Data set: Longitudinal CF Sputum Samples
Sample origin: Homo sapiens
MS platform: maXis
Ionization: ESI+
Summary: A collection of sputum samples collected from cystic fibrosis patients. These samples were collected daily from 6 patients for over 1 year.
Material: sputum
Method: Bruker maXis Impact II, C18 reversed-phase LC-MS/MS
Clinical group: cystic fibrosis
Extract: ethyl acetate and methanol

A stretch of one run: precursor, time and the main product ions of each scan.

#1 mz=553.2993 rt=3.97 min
72.0758 13
86.0919 28
102.0505 12
113.0673 16
115.0835 20
116.0672 12
120.0776 20
129.0985 14
130.0840 12
155.0791 12
166.0843 15
201.1223 100
218.1534 11
229.1167 21
229.1539 15
297.1575 46
306.1457 37
325.1515 15

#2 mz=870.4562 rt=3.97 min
213.0865 23
215.1388 12
270.1072 18
287.1365 37
301.1156 11
370.1732 17
380.1596 12
381.1464 9
398.1677 100
399.1706 19
469.2445 13
497.2360 41
498.2429 15
527.2082 11
628.3311 83
629.3338 32
640.2954 12
739.3727 13

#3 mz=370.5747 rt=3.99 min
70.0600 51
86.0919 100
112.0842 30
127.0838 21
129.1000 31
130.0818 18
147.1107 27
155.0800 74
157.1067 53
183.1480 21
187.0694 22
218.1495 21
225.1706 43
242.1979 73
270.1925 62
284.1239 62
355.2836 93
356.2868 20

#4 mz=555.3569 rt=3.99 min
70.0595 25
84.0766 48
86.0917 52
102.0515 56
129.1003 84
130.0830 55
147.1113 71
155.0798 43
218.1484 79
225.1684 39
284.1241 71
297.1573 27
366.2518 28
383.2756 26
468.3644 53
496.3629 100
497.3676 30
555.3578 61

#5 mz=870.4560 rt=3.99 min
213.0861 21
215.1370 16
231.1725 11
269.1236 10
270.1086 29
287.1363 27
301.1169 10
370.1733 15
398.1685 100
399.1668 24
400.1812 11
469.2400 17
497.2379 48
498.2421 10
611.3068 14
628.3308 68
629.3338 30
640.2973 13

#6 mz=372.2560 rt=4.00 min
70.0602 29
86.0920 73
112.0844 30
127.0845 25
129.0997 27
130.0840 17
147.1108 25
155.0794 52
157.1072 47
183.1487 34
218.1501 25
225.1702 44
242.1978 63
256.1303 16
270.1932 62
284.1253 67
355.2845 100
356.2859 27

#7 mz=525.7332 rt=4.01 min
84.0765 30
86.0918 19
104.0487 33
129.0993 100
130.0625 57
132.0781 11
159.0899 56
169.0743 27
170.0586 17
197.0693 16
199.0865 22
231.0618 18
239.0836 16
240.1341 28
243.1690 10
256.1082 21
260.1969 21
273.1348 38

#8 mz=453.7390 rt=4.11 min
86.0918 64
87.0514 28
88.0348 20
120.0775 100
143.0435 22
157.0583 19
175.1182 28
184.0714 26
185.0554 27
201.1237 22
202.0813 31
230.0772 27
249.1228 25
271.1767 27
288.2039 17
304.1618 31
417.2477 28
451.2307 61

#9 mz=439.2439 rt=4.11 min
84.0405 13
84.0766 13
86.0920 50
101.0671 17
120.0778 47
129.1003 12
130.0835 20
141.1005 18
147.1110 19
156.1012 18
198.0861 16
201.1222 100
202.1259 14
226.0814 15
234.1213 20
243.1092 27
260.1954 13
373.1530 10

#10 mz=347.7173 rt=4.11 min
84.0399 10
86.0919 80
87.0962 8
110.0678 100
111.0729 7
132.0994 26
138.0639 16
178.1338 26
206.1279 10
223.1567 95
224.1577 8
233.1416 14
251.1515 89
252.1548 10
268.1786 10
302.1602 22
344.1748 40
345.1776 9

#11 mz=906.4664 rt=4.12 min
212.1029 5
215.1361 6
229.1550 5
230.0782 11
277.1184 6
343.1563 13
537.2493 4
547.2850 4
564.3076 13
677.4145 9
678.4070 8
758.3571 6
793.3856 27
794.3854 6
889.4470 5
906.4656 100

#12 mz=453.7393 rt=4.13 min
70.0602 23
86.0919 70
87.0507 24
88.0347 17
120.0778 100
143.0429 24
175.1173 25
185.0556 23
201.1227 30
202.0810 34
230.0784 31
249.1226 25
269.1244 30
271.1778 29
304.1619 28
417.2471 30
451.2308 65
452.2305 19

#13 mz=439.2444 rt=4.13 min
84.0388 12
84.0769 8
86.0915 35
88.0345 11
101.0668 17
116.0676 11
120.0774 43
129.0987 15
130.0823 13
136.0734 17
141.0993 14
147.1112 25
156.1005 12
201.1220 100
202.1248 17
226.0820 11
234.1246 18
243.1084 22

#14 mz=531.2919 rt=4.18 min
70.0608 35
84.0403 11
86.0924 14
101.0673 10
102.0535 5
120.0777 55
169.1304 5
215.1381 100
216.0988 5
216.1439 8
217.1329 5
296.1363 9
314.1492 8
331.1735 11
385.1858 5
431.2440 5
442.2049 15
459.2350 13

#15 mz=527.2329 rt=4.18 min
70.0607 27
84.0409 26
86.0927 30
101.0668 10
102.0507 12
104.0486 14
110.0668 11
120.0769 43
157.1304 12
215.1377 100
229.1163 11
235.1082 24
251.1268 8
258.1105 9
300.1546 21
314.1490 12
331.1736 11
442.2087 13

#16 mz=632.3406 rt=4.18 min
86.0919 12
130.0634 10
132.0972 7
143.1156 7
144.0792 7
159.0904 30
187.0847 16
200.1425 12
201.1219 10
202.0820 9
219.1335 11
227.1538 7
255.1485 19
272.1764 100
273.1805 12
300.1726 18
312.1725 8
315.1682 18

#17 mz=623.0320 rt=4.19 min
86.0911 10
120.0787 14
159.0887 11
229.1555 9
289.9431 8
331.9531 7
351.9566 7
391.9850 8
393.9723 16
413.9767 13
415.9706 21
455.9826 21
475.9946 22
477.9915 39
540.0089 100
541.0057 9
558.0203 29
623.0324 90

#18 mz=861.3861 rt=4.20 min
70.0602 12
86.0921 17
112.0836 7
115.0829 4
120.0777 20
130.0621 9
136.0731 24
141.0997 7
159.0893 25
850.6366 5
854.1365 5
854.3876 7
854.6385 5
854.8907 4
856.6292 4
856.8795 5
857.1270 6
861.3857 100

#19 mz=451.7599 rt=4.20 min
70.0615 10
86.0924 24
113.0677 8
120.0773 6
128.1044 10
157.0995 6
173.1267 100
174.1310 8
185.1019 18
195.1100 9
237.1361 20
254.1605 42
255.1655 7
259.1558 7
302.1731 15
373.2357 13
384.2006 10
401.2291 17

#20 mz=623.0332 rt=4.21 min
86.0931 10
116.0643 8
120.0751 10
136.0724 12
201.1221 28
229.1184 32
269.9345 11
331.9542 13
393.9722 24
413.9787 12
415.9696 19
455.9900 31
475.9977 14
477.9902 40
540.0042 100
541.0118 23
558.0207 40
623.0327 85

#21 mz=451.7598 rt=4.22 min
70.0605 10
86.0918 32
118.0832 6
120.0780 11
128.1043 8
173.1270 100
174.1318 8
185.1013 22
195.1123 10
201.1225 10
237.1346 21
254.1618 43
255.1667 9
259.1571 9
302.1703 13
373.2383 14
384.2048 9
401.2312 14

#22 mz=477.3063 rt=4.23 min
70.0598 11
84.0761 13
86.0921 100
127.0822 10
155.0797 47
187.0712 11
199.1803 76
200.1818 15
218.1491 31
227.1757 29
256.1323 19
284.1244 95
285.1277 27
307.6805 19
331.2314 9
369.2128 17
397.2076 25
468.2461 12

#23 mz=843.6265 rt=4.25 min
70.0606 14
86.0923 21
112.0834 10
120.0776 27
130.0611 12
132.0778 5
136.0728 26
141.0996 8
159.0902 34
170.0591 6
191.1159 6
832.3734 6
832.6243 7
832.8694 4
836.3828 4
839.1254 6
839.3690 4
843.6256 100

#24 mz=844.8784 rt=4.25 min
70.0606 7
86.0921 18
112.0827 7
120.0775 22
130.0623 8
132.0790 4
136.0732 21
141.1007 8
159.0895 31
160.0944 4
815.1042 4
832.3721 6
832.8746 7
836.6315 5
839.6243 4
843.1252 52
843.3750 100
844.8735 6

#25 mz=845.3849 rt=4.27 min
70.0600 12
86.0921 19
120.0775 28
130.0627 15
136.0728 23
141.0988 6
159.0895 31
229.1532 13
245.0766 9
328.1162 7
346.1268 9
832.6288 7
836.6246 8
839.1226 6
843.1272 52
843.3758 88
843.6260 100
843.8770 93

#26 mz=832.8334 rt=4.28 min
70.0600 11
86.0931 7
229.1543 100
230.1562 10
245.0777 8
340.1497 6
360.1038 7
409.1735 7
425.1230 5
442.1581 7
455.1764 16
540.1301 4
541.2271 12
584.2194 5
639.2130 4
656.2604 6
699.2458 7
700.2489 4

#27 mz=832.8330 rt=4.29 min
70.0598 18
86.0919 10
120.0777 4
198.0875 4
229.1544 100
230.1576 16
245.0751 9
340.1564 8
360.1022 7
409.1726 5
412.1870 5
425.1312 4
442.1594 5
455.1817 10
456.1799 4
541.2258 8
584.2192 5
699.2499 5

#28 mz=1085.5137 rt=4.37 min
375.2049 21
377.1465 46
382.1595 22
426.2028 22
444.2119 20
460.1801 18
490.2345 28
563.2852 47
573.2687 65
574.2703 23
591.2771 100
592.2809 23
676.3707 35
686.3495 25
704.3574 45
705.3630 21
849.4163 19
867.4225 20

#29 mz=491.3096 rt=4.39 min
70.0593 22
84.0394 17
86.0918 100
102.0509 38
112.0835 13
155.0786 21
157.1066 14
203.1396 18
225.1701 53
253.1659 24
256.1296 12
270.1926 17
284.1236 32
355.2814 27
366.2500 36
383.2780 43
468.3669 59
469.3678 19

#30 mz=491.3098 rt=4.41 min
70.0600 26
86.0927 100
102.0516 31
112.0841 17
155.0797 31
157.1070 13
203.1388 20
225.1718 49
253.1669 40
256.1283 19
270.1939 13
284.1247 29
338.2571 15
355.2828 32
366.2502 24
383.2770 39
468.3672 53
469.3696 15

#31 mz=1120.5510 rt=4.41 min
223.1062 8
251.1036 12
287.1358 9
380.1462 36
381.1501 7
398.1681 37
469.2404 8
493.2311 9
497.2364 32
498.2415 7
610.3203 8
611.3076 7
628.3306 100
629.3332 28
741.4127 13
890.3859 12
989.4560 10
1120.5513 17

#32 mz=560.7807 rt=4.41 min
70.0610 9
72.0760 6
86.0918 19
101.0670 8
132.0994 12
136.0725 19
213.0853 17
223.1070 100
224.1101 14
231.1695 8
251.1024 41
270.1086 19
287.1364 18
370.1739 7
380.1472 27
381.1503 9
398.1680 25
497.2370 6

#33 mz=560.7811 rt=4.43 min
70.0602 16
86.0918 45
120.0783 21
129.0997 40
132.1002 17
136.0733 36
159.0880 43
185.0884 21
201.1215 19
213.0871 22
223.1059 100
224.1125 18
251.1048 48
270.1098 23
287.1364 31
370.1721 15
380.1473 40
398.1704 32

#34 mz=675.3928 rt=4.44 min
86.0930 18
102.0515 18
120.0783 13
159.0896 17
171.0757 72
189.0900 14
199.1812 12
227.1750 24
243.1369 22
245.1850 13
300.1208 95
301.1213 21
318.1291 100
319.1357 19
403.2222 18
413.1989 13
431.2116 17
544.3002 12

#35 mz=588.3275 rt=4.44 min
86.0915 34
110.0674 7
120.0783 38
185.0924 8
199.1808 25
203.1021 48
227.1750 12
231.0975 100
232.0990 12
233.1693 10
244.0923 11
245.1862 12
261.1553 6
299.1569 7
343.1637 6
344.1815 31
345.1875 13
457.2721 10

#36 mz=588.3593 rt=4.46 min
70.0593 6
86.0924 33
120.0782 30
136.0730 10
140.0665 6
199.1790 20
203.1012 34
204.1067 7
215.1402 8
219.1479 11
227.1758 12
231.0975 100
232.0996 8
233.1640 7
244.0922 5
245.1879 5
344.1837 28
361.1851 6

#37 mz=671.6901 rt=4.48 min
70.0595 34
84.0770 13
86.0917 17
101.0676 13
115.0824 17
129.0990 15
159.0909 22
212.1409 13
226.1193 11
263.1400 100
264.1432 23
323.1720 22
496.7537 19
573.7952 24
574.2986 24
664.8617 42
665.3652 13
665.8668 17

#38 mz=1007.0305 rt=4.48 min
86.0924 7
209.0908 6
226.1167 8
263.1385 19
264.1412 8
268.1416 7
295.1757 7
323.1683 12
533.3160 6
536.2959 7
585.3060 37
586.3079 11
664.8680 6
678.8610 6
700.3763 8
875.9767 6
878.4259 6
1007.0310 100

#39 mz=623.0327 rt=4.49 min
136.0720 5
159.0906 6
269.9368 9
311.9453 6
331.9503 10
351.9655 6
391.9747 8
393.9721 25
413.9751 13
415.9736 8
455.9878 13
457.9833 6
475.9930 19
477.9893 39
540.0093 100
541.0064 7
558.0158 26
623.0320 69

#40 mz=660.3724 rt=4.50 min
70.0603 15
86.0922 18
101.0669 99
120.0768 20
143.1154 40
171.1116 49
185.0919 9
188.1398 16
215.1388 100
216.1417 8
248.1424 13
271.1754 10
298.1766 10
299.1725 80
300.1749 13
362.2108 18
401.2143 8
446.2400 7

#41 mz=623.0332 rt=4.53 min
86.0923 12
120.0782 7
129.1003 10
201.1205 9
289.9459 10
331.9511 11
351.9654 8
393.9702 16
413.9769 15
415.9756 17
455.9872 20
475.9933 22
477.9913 32
478.9877 10
540.0073 94
541.0039 11
558.0171 33
623.0338 100

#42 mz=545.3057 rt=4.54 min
84.0752 8
86.0922 41
120.0786 7
129.0986 12
130.0626 10
132.0986 7
136.0733 10
143.1149 7
147.1093 8
159.0901 100
160.0948 8
183.1111 7
187.0844 14
201.1184 8
215.1420 7
301.1514 13
367.1417 7
385.1535 7

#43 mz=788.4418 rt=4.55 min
86.0909 7
120.0767 7
145.0976 6
159.0912 10
173.0896 20
215.1391 22
243.1363 32
284.1309 7
302.1353 100
303.1394 14
356.2166 9
387.2258 15
415.2225 22
416.2250 9
500.3076 7
528.2982 10
529.3135 7
544.2568 8

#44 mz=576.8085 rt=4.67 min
70.0599 6
72.0761 8
86.0938 14
110.0684 6
120.0778 100
121.0822 10
202.0816 6
215.1384 5
219.1491 41
220.1553 6
230.0784 16
233.1632 5
247.1420 9
271.1755 7
288.2064 6
343.1646 7
417.2450 6
564.3204 10

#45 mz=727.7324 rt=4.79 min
70.0603 6
84.0773 6
86.0927 30
101.0667 6
120.0776 36
129.0997 13
136.0744 17
143.1165 7
187.1433 100
188.1463 12
215.1380 16
230.0774 25
242.1500 8
262.1194 7
330.1695 7
349.1516 17
377.1474 19
389.2199 6

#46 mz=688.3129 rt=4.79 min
104.0493 25
129.0628 8
129.0979 7
132.0746 7
159.0899 100
160.0931 10
212.1025 12
240.0979 48
290.1331 26
295.1370 7
301.1541 33
302.1610 6
318.1241 9
318.1816 23
343.1422 7
371.1409 22
529.2175 12
557.2192 13

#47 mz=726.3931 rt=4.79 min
86.0921 23
101.0663 6
120.0777 26
129.0980 6
136.0735 17
187.1434 100
188.1455 9
215.1393 15
230.0762 16
242.1490 6
262.1203 8
277.1528 6
293.1137 6
349.1509 16
377.1466 19
389.2188 7
436.7701 6
490.2337 6

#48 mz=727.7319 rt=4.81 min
86.0922 31
101.0668 7
120.0777 39
129.0994 11
136.0727 21
187.1433 100
188.1456 14
215.1398 18
230.0771 20
233.1299 8
233.1651 7
262.1165 6
293.1125 6
330.1674 7
349.1526 17
377.1467 18
389.2190 12
436.7709 5

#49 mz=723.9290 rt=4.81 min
86.0915 34
101.0657 10
120.0775 49
129.0992 18
136.0732 22
169.0972 10
187.1430 100
188.1472 10
212.1027 8
215.1373 9
229.1528 15
230.0775 18
249.1611 10
293.1149 8
316.1503 15
349.1482 14
377.1480 16
523.3282 13

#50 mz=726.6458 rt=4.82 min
70.0595 11
86.0921 36
120.0776 35
129.0987 13
136.0735 17
187.1428 100
188.1460 11
203.0643 11
212.1027 13
215.1378 20
229.1556 18
230.0756 30
316.1520 30
349.1546 10
377.1497 19
490.2287 12
523.3238 15
622.3929 16

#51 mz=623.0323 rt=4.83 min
120.0787 7
129.0986 6
287.9448 9
289.9455 6
291.9438 11
331.9550 8
351.9593 10
393.9718 24
413.9774 15
415.9735 22
455.9901 33
457.9797 11
475.9959 22
477.9892 33
540.0064 100
541.0067 15
558.0173 28
623.0330 91

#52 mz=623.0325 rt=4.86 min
129.0988 6
290.9271 8
331.9500 6
351.9596 8
353.9589 11
373.9686 5
393.9724 15
411.9820 6
413.9768 14
415.9738 15
455.9869 17
475.9937 26
477.9889 30
494.0148 6
540.0060 100
541.0073 13
558.0182 35
623.0314 64

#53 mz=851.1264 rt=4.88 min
70.0595 8
72.0749 7
86.0928 20
101.0680 14
120.0771 18
136.0717 6
143.1223 9
187.1431 100
188.1445 5
215.1407 8
229.1165 7
230.0751 16
330.1686 9
349.1526 8
377.1483 23
413.2435 5
490.2272 6
808.0010 28

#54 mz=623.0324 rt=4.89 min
129.0995 6
289.9430 9
291.9406 6
309.9545 6
331.9548 13
351.9588 14
353.9587 6
393.9757 35
395.9648 8
413.9734 15
415.9746 10
455.9906 21
475.9979 25
477.9877 32
540.0063 100
541.0112 10
558.0162 28
623.0328 87

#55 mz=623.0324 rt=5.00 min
120.0770 11
207.1123 43
230.0758 9
235.1083 10
288.2068 8
290.9206 9
351.9590 10
373.9671 11
393.9703 23
413.9763 23
415.9671 9
455.9868 29
475.9954 26
477.9898 39
540.0070 100
541.0045 11
558.0159 43
623.0320 97

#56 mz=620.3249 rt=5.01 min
70.0601 9
110.0685 7
125.9882 9
207.1113 28
235.1066 9
331.9571 8
351.9618 10
352.9503 10
353.9557 10
393.9709 24
413.9760 11
415.9735 20
455.9897 22
475.9919 19
477.9898 37
540.0065 100
541.0106 16
558.0208 28

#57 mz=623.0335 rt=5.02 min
269.9299 9
289.9428 7
290.9273 6
291.9408 6
331.9544 14
351.9627 8
353.9548 6
393.9742 23
413.9797 14
415.9709 10
455.9894 18
475.9928 19
477.9890 45
540.0069 100
541.0106 9
558.0206 25
559.0107 6
623.0328 86

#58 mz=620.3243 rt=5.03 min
129.1018 6
269.9366 6
289.9397 8
291.9392 6
331.9527 10
333.9509 6
351.9574 6
353.9595 6
373.9653 7
393.9695 25
413.9785 9
415.9723 10
455.9914 23
475.9994 20
477.9898 32
540.0084 100
541.0189 10
558.0231 21

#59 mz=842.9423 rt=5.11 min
86.0915 19
120.0775 72
165.1007 40
166.0878 7
233.1631 8
248.1376 8
259.1092 17
261.1587 8
276.1345 100
277.1390 19
279.1715 8
370.1730 10
372.1942 7
389.2202 26
390.2243 8
498.2706 9
516.2424 7
613.2937 7

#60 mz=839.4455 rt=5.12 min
86.0926 16
120.0774 67
129.1001 7
165.1008 41
166.0829 7
233.1635 13
242.0816 6
248.1379 14
259.1081 20
276.1354 100
277.1390 12
279.1685 9
370.1764 8
389.2211 26
429.2137 10
498.2458 10
613.2938 11
757.3517 6
